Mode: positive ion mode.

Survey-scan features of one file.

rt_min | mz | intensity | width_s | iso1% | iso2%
2.70 | 246.170 | 3.6e3 | 2 | - | -
2.70 | 550.940 | 3.2e3 | 2 | 90 | -
2.70 | 541.286 | 8.9e3 | 3 | 61 | -
2.70 | 462.574 | 4.8e3 | 2 | 81 | -
2.70 | 512.606 | 4.3e3 | 2 | 79 | -
2.71 | 777.633 | 2.1e4 | 2 | 135 | -
2.71 | 778.386 | 1.7e4 | 2 | - | -
2.71 | 948.461 | 1.7e4 | 3 | 13 | -
2.71 | 147.091 | 1.2e4 | 4 | 12 | -
2.71 | 787.372 | 5.5e3 | 3 | 57 | -
2.71 | 330.204 | 5.0e3 | 3 | - | -
2.71 | 766.762 | 4.9e3 | 3 | - | -
2.71 | 539.320 | 4.0e3 | 3 | 34 | -
2.71 | 787.122 | 3.9e3 | 2 | 109 | -
2.71 | 793.382 | 3.5e3 | 2 | - | -
2.71 | 957.948 | 3.5e3 | 3 | 62 | -
2.71 | 271.916 | 3.2e3 | 3 | - | -
2.71 | 759.173 | 2.2e4 | 3 | - | -
2.71 | 759.373 | 1.6e4 | 3 | - | -
2.71 | 393.758 | 1.4e4 | 2 | 41 | -
2.71 | 948.211 | 1.3e4 | 2 | 102 | -
2.71 | 948.963 | 9.1e3 | 3 | - | -
2.71 | 758.572 | 8.8e3 | 2 | - | -
2.71 | 759.575 | 7.3e3 | 3 | - | -
2.71 | 328.901 | 5.8e3 | 3 | - | -
2.71 | 656.294 | 5.6e3 | 2 | 62 | -
2.71 | 947.960 | 5.0e3 | 2 | - | -
2.71 | 397.196 | 4.4e3 | 3 | - | -
2.71 | 656.791 | 4.0e3 | 3 | - | -
2.71 | 766.358 | 4.0e3 | 3 | 28 | -
2.72 | 328.649 | 6.6e3 | 2 | - | -
2.72 | 486.584 | 7.0e3 | 2 | 50 | -
2.72 | 749.125 | 6.8e3 | 3 | 108 | -
2.72 | 486.752 | 5.3e3 | 2 | - | -
2.72 | 583.499 | 4.9e3 | 2 | - | -
2.72 | 729.371 | 3.6e3 | 2 | 45 | -
2.72 | 698.369 | 3.4e3 | 3 | 61 | -
2.72 | 218.974 | 3.2e3 | 42 | - | -
2.73 | 749.379 | 9.8e3 | 3 | 49 | -
2.73 | 749.621 | 8.5e3 | 3 | - | -
2.73 | 583.700 | 6.8e3 | 2 | - | -
2.73 | 583.900 | 4.9e3 | 3 | - | -
2.73 | 584.100 | 3.7e3 | 2 | - | -
2.73 | 486.420 | 3.3e3 | 3 | - | -
2.73 | 578.803 | 6.4e3 | 2 | 58 | -
2.73 | 736.165 | 3.4e3 | 2 | - | -
2.73 | 640.335 | 3.1e3 | 3 | 73 | -
2.74 | 737.393 | 1.4e4 | 3 | 72 | -
2.74 | 504.581 | 7.8e3 | 3 | 74 | -
2.74 | 386.169 | 7.1e3 | 3 | - | -
2.74 | 524.606 | 4.8e3 | 3 | 85 | -
2.74 | 427.227 | 4.2e3 | 2 | 84 | -
2.74 | 395.214 | 3.8e3 | 3 | - | -
2.74 | 622.797 | 3.4e3 | 2 | 69 | -
2.74 | 756.367 | 3.1e3 | 3 | 73 | -
2.74 | 610.701 | 3.1e3 | 3 | 114 | -
2.74 | 530.307 | 4.4e3 | 2 | - | -
2.74 | 591.806 | 3.4e3 | 2 | 75 | -
2.75 | 400.583 | 1.6e4 | 2 | 68 | -
2.75 | 394.873 | 5.9e3 | 3 | - | -
2.75 | 413.882 | 5.4e3 | 2 | 61 | -
2.75 | 478.238 | 5.1e3 | 2 | 62 | -
2.75 | 478.488 | 4.8e3 | 2 | - | -
2.75 | 600.870 | 4.7e3 | 2 | - | -
2.75 | 620.315 | 4.1e3 | 3 | - | -
2.75 | 430.996 | 3.6e3 | 3 | - | -
2.75 | 353.872 | 3.2e3 | 2 | 64 | -
2.75 | 447.900 | 3.1e3 | 2 | 42 | -
2.75 | 437.234 | 1.4e4 | 2 | - | -
2.75 | 415.253 | 4.9e3 | 2 | - | -
2.75 | 587.303 | 4.2e3 | 3 | - | -
2.75 | 538.534 | 4.1e3 | 2 | 74 | -
2.76 | 432.277 | 1.9e4 | 2 | 18 | -
2.76 | 263.138 | 1.4e4 | 2 | - | -
2.76 | 600.381 | 1.2e4 | 3 | 40 | -
2.76 | 365.862 | 6.5e3 | 3 | 60 | -
2.76 | 548.292 | 5.7e3 | 3 | 51 | -
2.76 | 538.782 | 4.3e3 | 2 | - | -
2.76 | 447.266 | 4.2e3 | 3 | - | -
2.76 | 298.039 | 3.4e3 | 13 | - | -
2.76 | 514.803 | 1.2e4 | 3 | 57 | -
2.76 | 300.199 | 9.8e3 | 2 | 38 | -
2.76 | 525.662 | 8.8e3 | 2 | - | -
2.76 | 526.272 | 6.6e3 | 2 | - | -
2.76 | 384.871 | 6.0e3 | 2 | 61 | -
2.76 | 344.204 | 4.3e3 | 2 | - | -
2.76 | 688.772 | 4.2e3 | 3 | 72 | -
2.76 | 576.803 | 4.2e3 | 3 | 78 | -
2.76 | 360.236 | 3.9e3 | 3 | - | -
2.76 | 582.318 | 3.4e3 | 3 | - | -
2.76 | 418.555 | 3.1e3 | 2 | - | -
2.77 | 343.128 | 1.7e4 | 3 | - | -
2.77 | 525.867 | 1.3e4 | 2 | - | -
2.77 | 526.065 | 9.5e3 | 2 | - | -
2.77 | 657.077 | 8.9e3 | 2 | 42 | -
2.77 | 656.826 | 6.7e3 | 2 | 91 | -
2.77 | 381.454 | 3.9e3 | 2 | - | -
2.77 | 441.268 | 3.8e3 | 2 | - | -
2.77 | 458.278 | 3.2e3 | 4 | 59 | -
2.78 | 507.935 | 7.6e3 | 2 | 86 | -
2.78 | 381.203 | 5.2e3 | 2 | 40 | -
2.78 | 582.525 | 4.9e3 | 2 | - | -
2.78 | 536.785 | 4.2e3 | 2 | - | -
2.78 | 492.649 | 4.0e3 | 2 | - | -
2.78 | 298.044 | 3.4e3 | 4 | - | -
2.78 | 397.226 | 9.3e3 | 3 | 43 | -
2.78 | 544.628 | 6.8e3 | 2 | 65 | -
2.78 | 582.727 | 4.1e3 | 2 | - | -
2.78 | 509.266 | 3.7e3 | 2 | - | -
2.78 | 282.907 | 3.6e3 | 2 | - | -
2.78 | 492.851 | 3.5e3 | 2 | - | -
2.78 | 536.534 | 3.3e3 | 2 | - | -
2.78 | 615.560 | 3.2e3 | 3 | - | -
2.78 | 492.449 | 3.2e3 | 2 | - | -
2.79 | 248.223 | 1.5e4 | 2 | - | -
2.79 | 442.925 | 4.9e3 | 2 | - | -
2.79 | 479.723 | 4.6e3 | 2 | 50 | -
2.79 | 626.303 | 4.1e3 | 2 | - | -
2.79 | 632.791 | 3.2e3 | 2 | - | -
2.79 | 320.154 | 3.2e3 | 2 | 46 | -
2.79 | 487.269 | 6.6e3 | 2 | 53 | -
2.79 | 481.495 | 4.3e3 | 3 | 65 | -
2.79 | 441.789 | 3.4e3 | 2 | 59 | -
2.79 | 236.073 | 3.1e3 | 2 | - | -
2.80 | 325.184 | 4.2e3 | 2 | 54 | -
2.80 | 882.563 | 3.5e3 | 3 | 49 | -
2.80 | 420.763 | 3.4e3 | 3 | 46 | -
2.80 | 481.747 | 5.0e3 | 2 | - | -
2.80 | 443.261 | 4.9e3 | 5 | - | -
2.80 | 555.362 | 3.9e3 | 2 | - | -
2.80 | 592.281 | 3.4e3 | 3 | 63 | -
2.81 | 462.254 | 5.7e3 | 2 | - | -
2.81 | 218.151 | 5.0e3 | 20 | - | -
2.81 | 505.721 | 3.9e3 | 2 | - | -
2.82 | 215.092 | 4.7e3 | 83 | - | -
2.82 | 429.729 | 4.5e3 | 3 | - | -
2.82 | 434.231 | 1.2e4 | 3 | - | -
2.82 | 433.980 | 1.1e4 | 3 | 59 | -
2.82 | 590.954 | 5.0e3 | 2 | 101 | -
2.82 | 866.952 | 4.6e3 | 3 | 101 | -
2.82 | 469.259 | 4.1e3 | 3 | 63 | -
2.83 | 521.783 | 1.9e4 | 2 | 55 | -
2.83 | 429.478 | 4.5e3 | 3 | 66 | -
2.83 | 522.781 | 3.7e3 | 3 | - | -
2.83 | 695.375 | 3.1e3 | 3 | - | -
2.83 | 537.240 | 4.1e3 | 2 | 62 | -
2.83 | 446.730 | 3.5e3 | 2 | 52 | -
2.84 | 476.305 | 1.5e4 | 2 | 20 | -
2.84 | 481.258 | 8.4e3 | 2 | 28 | -
2.84 | 576.621 | 4.2e3 | 3 | 101 | -
2.84 | 358.497 | 3.4e3 | 2 | 64 | -
2.84 | 236.995 | 3.3e3 | 3 | - | -
2.84 | 596.310 | 4.0e3 | 2 | - | -
2.84 | 433.542 | 4.0e3 | 3 | 72 | -
2.84 | 581.808 | 3.2e3 | 2 | 48 | -
2.85 | 257.161 | 1.8e4 | 2 | - | -
2.85 | 564.338 | 4.7e3 | 3 | 55 | -
2.85 | 441.265 | 3.7e3 | 3 | 55 | -
2.85 | 575.334 | 3.3e3 | 3 | 63 | -
2.85 | 602.310 | 3.3e3 | 4 | - | -
2.85 | 376.560 | 5.8e3 | 2 | 66 | -
2.85 | 86.095 | 3.6e3 | 2 | - | -
2.85 | 595.787 | 3.5e3 | 2 | - | -
2.86 | 218.977 | 3.1e3 | 3 | - | -
2.86 | 400.180 | 3.1e3 | 3 | - | -
2.87 | 565.603 | 1.0e4 | 2 | 88 | -
2.87 | 730.078 | 5.5e3 | 3 | 136 | -
2.87 | 498.234 | 4.1e3 | 3 | - | -
2.87 | 282.903 | 3.7e3 | 9 | - | -
2.87 | 271.916 | 3.1e3 | 3 | - | -
2.87 | 469.501 | 1.2e4 | 2 | 55 | -
2.87 | 501.602 | 9.1e3 | 2 | 84 | -
2.87 | 625.664 | 6.5e3 | 2 | 99 | -
2.87 | 751.903 | 3.8e3 | 2 | 73 | -
2.87 | 402.939 | 3.5e3 | 2 | - | -
2.87 | 698.366 | 3.1e3 | 4 | 45 | 50
2.88 | 469.750 | 1.1e4 | 3 | - | -
2.88 | 550.766 | 8.5e3 | 3 | 65 | -
2.88 | 785.395 | 6.1e3 | 2 | 81 | -
2.88 | 393.954 | 5.1e3 | 2 | - | -
2.88 | 443.599 | 4.8e3 | 3 | 63 | -
2.88 | 532.788 | 4.7e3 | 2 | - | -
2.88 | 552.787 | 4.1e3 | 3 | 40 | -
2.88 | 474.914 | 3.9e3 | 2 | - | -
2.88 | 536.581 | 3.7e3 | 2 | 76 | -
2.88 | 402.686 | 3.5e3 | 3 | 41 | -
2.88 | 542.780 | 3.4e3 | 3 | 73 | -
2.89 | 531.793 | 1.8e4 | 3 | 59 | -
2.89 | 886.524 | 1.3e4 | 3 | 39 | -
2.89 | 558.750 | 8.9e3 | 3 | 55 | -
2.89 | 521.537 | 5.1e3 | 2 | - | -
2.89 | 372.835 | 4.0e3 | 3 | 52 | -
2.89 | 565.783 | 3.1e3 | 3 | - | -
2.89 | 462.265 | 3.1e3 | 2 | 67 | -
2.89 | 354.860 | 3.1e3 | 3 | - | -
2.89 | 517.313 | 3.1e3 | 1 | - | -
2.89 | 577.300 | 4.8e3 | 2 | 69 | -
2.89 | 577.553 | 4.8e3 | 3 | 47 | -
2.89 | 565.792 | 3.0e3 | 3 | - | -
2.90 | 637.871 | 4.5e3 | 3 | 65 | -
2.91 | 520.331 | 1.1e4 | 2 | - | -
2.91 | 525.288 | 5.4e3 | 3 | - | -
2.91 | 274.965 | 3.6e3 | 8 | - | -
2.92 | 224.072 | 4.5e3 | 3 | - | -
2.92 | 612.507 | 3.7e3 | 2 | - | -
2.92 | 301.075 | 3.1e3 | 37 | - | -
2.93 | 583.801 | 1.7e4 | 3 | 55 | -
2.93 | 591.788 | 1.4e4 | 3 | 66 | -
2.93 | 394.862 | 1.2e4 | 3 | 54 | -
2.93 | 471.009 | 1.1e4 | 3 | 52 | -
2.93 | 603.285 | 3.8e3 | 3 | - | -
2.93 | 594.795 | 3.3e3 | 3 | 60 | -
2.93 | 471.259 | 1.4e4 | 3 | - | -
2.93 | 532.618 | 1.1e4 | 3 | 86 | -
2.93 | 627.673 | 5.8e3 | 3 | 105 | -
2.93 | 602.775 | 4.9e3 | 2 | 29 | -
2.93 | 471.758 | 3.2e3 | 2 | - | -
2.93 | 631.376 | 3.0e3 | 3 | 39 | -
2.94 | 564.318 | 1.1e4 | 2 | 66 | -
2.94 | 626.146 | 3.2e3 | 3 | - | -
2.94 | 528.789 | 6.7e3 | 3 | 53 | -
2.95 | 400.241 | 2.1e4 | 2 | 59 | -
2.95 | 610.845 | 1.3e4 | 2 | 62 | -
2.95 | 618.829 | 4.4e3 | 3 | 58 | -
2.95 | 441.266 | 4.2e3 | 2 | - | -
2.95 | 621.837 | 3.9e3 | 3 | 76 | -
2.95 | 412.885 | 3.3e3 | 2 | - | -
2.95 | 465.237 | 3.1e3 | 2 | 72 | -
2.95 | 448.214 | 2.2e4 | 3 | 75 | -
2.95 | 599.852 | 1.8e4 | 3 | 72 | -
2.95 | 514.804 | 8.6e3 | 3 | 65 | -
2.95 | 671.813 | 7.8e3 | 2 | 80 | -
2.95 | 441.273 | 3.8e3 | 3 | - | -
2.95 | 218.974 | 3.4e3 | 19 | - | -
2.96 | 571.329 | 1.1e4 | 3 | 57 | -
2.96 | 460.860 | 3.5e3 | 3 | 69 | -
2.96 | 538.284 | 5.6e3 | 3 | 49 | -
2.97 | 282.907 | 3.8e3 | 2 | - | -
2.97 | 255.942 | 1.9e4 | 10 | - | -
2.97 | 564.359 | 7.1e3 | 2 | - | -
2.97 | 606.845 | 4.0e3 | 3 | - | -
2.97 | 569.310 | 3.4e3 | 2 | - | -
2.98 | 531.734 | 3.6e3 | 3 | 30 | -
2.98 | 276.126 | 6.4e3 | 2 | - | -
2.99 | 282.903 | 4.2e3 | 26 | - | -
3.00 | 437.251 | 7.6e3 | 3 | 47 | -
3.00 | 673.349 | 4.8e3 | 4 | 63 | -
3.00 | 459.229 | 3.6e3 | 2 | 58 | -
3.00 | 176.554 | 3.5e3 | 68 | - | -
3.00 | 593.348 | 3.3e3 | 2 | 52 | -
3.00 | 183.184 | 4.4e3 | 2 | - | -
3.01 | 255.945 | 2.2e4 | 1 | - | -
3.01 | 167.548 | 3.3e3 | 130 | - | -
3.01 | 298.040 | 3.2e3 | 4 | - | -
3.01 | 265.220 | 3.2e3 | 2 | - | -
3.02 | 198.942 | 1.8e4 | 1 | - | -
3.02 | 318.878 | 1.4e4 | 1 | - | -
3.02 | 280.099 | 9.2e3 | 1 | - | -
3.02 | 151.035 | 8.3e3 | 59 | - | -
3.02 | 275.983 | 3.3e3 | 4 | - | -
3.02 | 167.011 | 1.8e4 | 109 | - | -
3.02 | 556.327 | 5.2e3 | 3 | 68 | -
3.02 | 660.619 | 4.8e3 | 3 | - | -
3.02 | 528.699 | 3.8e3 | 3 | - | -
3.02 | 528.901 | 3.1e3 | 3 | - | -
3.03 | 588.907 | 4.0e3 | 3 | - | -
3.03 | 523.632 | 3.6e3 | 3 | - | -
3.03 | 784.852 | 3.4e3 | 3 | - | -
3.03 | 589.106 | 3.3e3 | 2 | - | -
3.03 | 783.857 | 8.1e3 | 3 | 76 | -
3.03 | 608.385 | 5.9e3 | 2 | 25 | -
3.03 | 652.028 | 4.6e3 | 3 | 104 | -
3.04 | 553.949 | 7.5e3 | 2 | 80 | -
3.04 | 711.906 | 3.5e3 | 5 | 82 | -
3.04 | 547.776 | 3.5e3 | 2 | 79 | -
3.04 | 177.951 | 3.1e3 | 1 | - | -
3.05 | 620.013 | 3.6e3 | 2 | - | -
3.06 | 520.265 | 5.9e3 | 2 | 90 | -
3.06 | 643.331 | 3.9e3 | 3 | 46 | -
3.06 | 418.730 | 3.2e3 | 3 | - | -
3.07 | 551.496 | 2.1e4 | 2 | 10 | -
3.07 | 689.366 | 2.1e4 | 3 | 51 | -
3.07 | 552.096 | 1.4e4 | 3 | - | -
3.07 | 689.114 | 1.4e4 | 2 | 113 | -
3.07 | 635.330 | 7.6e3 | 2 | 70 | -
3.07 | 552.295 | 5.5e3 | 3 | - | -
3.07 | 698.852 | 4.9e3 | 3 | - | -
3.07 | 699.106 | 4.4e3 | 3 | - | -
3.07 | 918.478 | 3.5e3 | 3 | 160 | -
3.07 | 540.041 | 3.4e3 | 2 | - | -
3.08 | 817.935 | 8.5e3 | 3 | 99 | -
3.08 | 678.848 | 4.2e3 | 3 | 86 | -
3.08 | 570.582 | 4.2e3 | 3 | 123 | -
3.08 | 558.275 | 8.8e3 | 3 | 86 | -
3.08 | 836.907 | 4.2e3 | 3 | 90 | -
3.08 | 828.926 | 3.3e3 | 3 | 83 | -
3.09 | 627.647 | 5.2e3 | 3 | 94 | -
3.09 | 491.254 | 3.6e3 | 3 | 89 | -
3.09 | 556.989 | 1.4e4 | 3 | 84 | -
3.09 | 834.975 | 3.9e3 | 3 | - | -
3.09 | 606.815 | 3.5e3 | 3 | 79 | -
3.09 | 652.412 | 3.3e3 | 2 | - | -
3.09 | 569.640 | 3.1e3 | 3 | 89 | -
3.10 | 606.822 | 3.8e3 | 3 | 71 | -
3.10 | 608.696 | 3.1e3 | 2 | 98 | -
3.11 | 539.298 | 6.4e3 | 2 | 89 | -
3.12 | 726.341 | 6.6e3 | 3 | 77 | -
3.12 | 651.329 | 5.2e3 | 3 | 109 | -
3.12 | 548.051 | 3.4e3 | 3 | - | -
3.12 | 177.953 | 3.2e3 | 6 | - | -
3.12 | 598.975 | 3.3e3 | 3 | 113 | -
3.13 | 675.632 | 1.1e4 | 2 | 90 | -
3.13 | 422.552 | 5.5e3 | 2 | 65 | -
3.13 | 633.320 | 5.0e3 | 2 | 67 | -
3.13 | 676.627 | 4.1e3 | 3 | - | -
3.13 | 936.131 | 3.4e3 | 3 | - | -
3.13 | 556.320 | 3.2e3 | 1 | 101 | -
3.13 | 655.889 | 7.8e3 | 3 | 68 | -
3.14 | 912.505 | 4.9e3 | 3 | 44 | -
3.14 | 475.730 | 4.9e3 | 3 | 53 | -
3.14 | 273.166 | 1.7e4 | 4 | - | -
3.15 | 236.995 | 3.2e3 | 2 | - | -
3.15 | 220.023 | 3.1e3 | 15 | - | -
3.15 | 229.139 | 1.0e4 | 7 | - | -
3.15 | 713.684 | 9.0e3 | 3 | 132 | -
3.15 | 217.107 | 7.1e3 | 4 | - | -
3.15 | 716.375 | 4.1e3 | 3 | 56 | -
3.15 | 724.342 | 3.7e3 | 2 | 64 | -
3.15 | 573.303 | 3.1e3 | 2 | - | -
3.16 | 239.088 | 2.0e4 | 3 | - | -
3.16 | 173.080 | 3.5e3 | 3 | - | -
3.16 | 572.832 | 4.1e3 | 2 | - | -
3.16 | 521.020 | 3.7e3 | 3 | - | -
3.16 | 840.455 | 3.5e3 | 3 | 52 | -
3.16 | 646.621 | 3.3e3 | 3 | 105 | -
3.17 | 520.772 | 3.7e3 | 3 | 67 | -
3.17 | 255.945 | 2.0e4 | 12 | - | -
3.17 | 204.104 | 7.4e3 | 3 | - | -
3.17 | 744.867 | 3.7e3 | 3 | 64 | -
3.17 | 700.850 | 3.7e3 | 3 | 82 | -
3.18 | 241.105 | 2.1e4 | 2 | 9 | -
3.18 | 274.965 | 3.8e3 | 21 | - | -
3.19 | 477.304 | 4.6e3 | 3 | 53 | -
3.19 | 703.859 | 3.3e3 | 2 | 77 | -
3.19 | 863.607 | 3.9e3 | 3 | - | -
3.19 | 863.408 | 3.4e3 | 3 | - | -
3.20 | 255.942 | 2.0e4 | 4 | - | -
3.20 | 837.797 | 6.6e3 | 3 | 19 | -
3.20 | 298.039 | 3.1e3 | 11 | - | -
3.20 | 838.201 | 5.4e3 | 3 | - | -
3.20 | 838.399 | 4.0e3 | 2 | - | -
3.21 | 218.151 | 4.7e3 | 24 | - | -
3.21 | 286.227 | 2.1e4 | 2 | 38 | -
3.21 | 188.069 | 3.4e3 | 3 | - | -
3.21 | 712.404 | 3.4e3 | 2 | - | -
3.22 | 272.933 | 1.0e4 | 13 | - | -
3.22 | 534.549 | 4.0e3 | 3 | - | -
3.22 | 534.301 | 3.2e3 | 3 | 88 | -
3.23 | 619.347 | 4.0e3 | 2 | 39 | -
3.23 | 735.392 | 3.2e3 | 3 | 55 | -
3.23 | 450.709 | 3.1e3 | 3 | - | -
3.24 | 255.942 | 1.8e4 | 2 | - | -
3.24 | 476.031 | 4.3e3 | 2 | - | -
3.24 | 476.231 | 3.5e3 | 3 | - | -
3.24 | 594.534 | 3.5e3 | 2 | 110 | -
3.24 | 576.321 | 3.4e3 | 3 | 38 | -
3.24 | 576.069 | 3.4e3 | 3 | 86 | -
3.24 | 594.787 | 5.1e3 | 2 | 42 | -
3.24 | 791.422 | 4.1e3 | 3 | 49 | -
3.24 | 475.833 | 3.8e3 | 3 | - | -
3.25 | 298.044 | 3.1e3 | 2 | - | -
3.26 | 339.046 | 5.3e3 | 2 | - | -
3.26 | 450.038 | 4.0e3 | 2 | - | -
3.26 | 427.882 | 1.8e4 | 3 | 71 | -
3.26 | 695.962 | 1.1e4 | 2 | - | -
3.26 | 695.759 | 1.0e4 | 2 | - | -
3.26 | 652.312 | 7.8e3 | 2 | 68 | -
3.26 | 696.159 | 7.1e3 | 3 | - | -
3.26 | 660.295 | 7.1e3 | 2 | 69 | -
3.26 | 695.560 | 6.1e3 | 2 | 32 | -
3.26 | 580.134 | 5.4e3 | 2 | - | -
3.26 | 644.328 | 5.3e3 | 2 | 62 | -
3.26 | 564.312 | 4.7e3 | 3 | 43 | -
3.26 | 579.968 | 4.5e3 | 3 | 101 | -
3.26 | 440.531 | 3.7e3 | 3 | 75 | -
3.26 | 422.557 | 3.2e3 | 2 | 88 | -
3.26 | 869.451 | 3.1e3 | 2 | 82 | -
3.26 | 663.304 | 3.1e3 | 2 | 75 | -
3.26 | 869.703 | 3.1e3 | 2 | - | -
3.27 | 259.199 | 1.1e4 | 2 | 14 | -
3.27 | 696.361 | 5.2e3 | 3 | - | -
3.27 | 718.026 | 5.9e3 | 3 | 109 | -
3.28 | 553.782 | 9.9e3 | 3 | 35 | -
3.28 | 553.530 | 8.1e3 | 3 | 77 | -
3.29 | 203.063 | 8.0e3 | 5 | - | -
3.29 | 737.704 | 4.6e3 | 3 | 123 | -
3.30 | 315.078 | 5.0e3 | 3 | - | -
3.31 | 234.147 | 6.9e3 | 3 | - | -
3.31 | 406.653 | 3.7e3 | 3 | 40 | -
3.31 | 736.381 | 6.5e3 | 3 | 80 | -
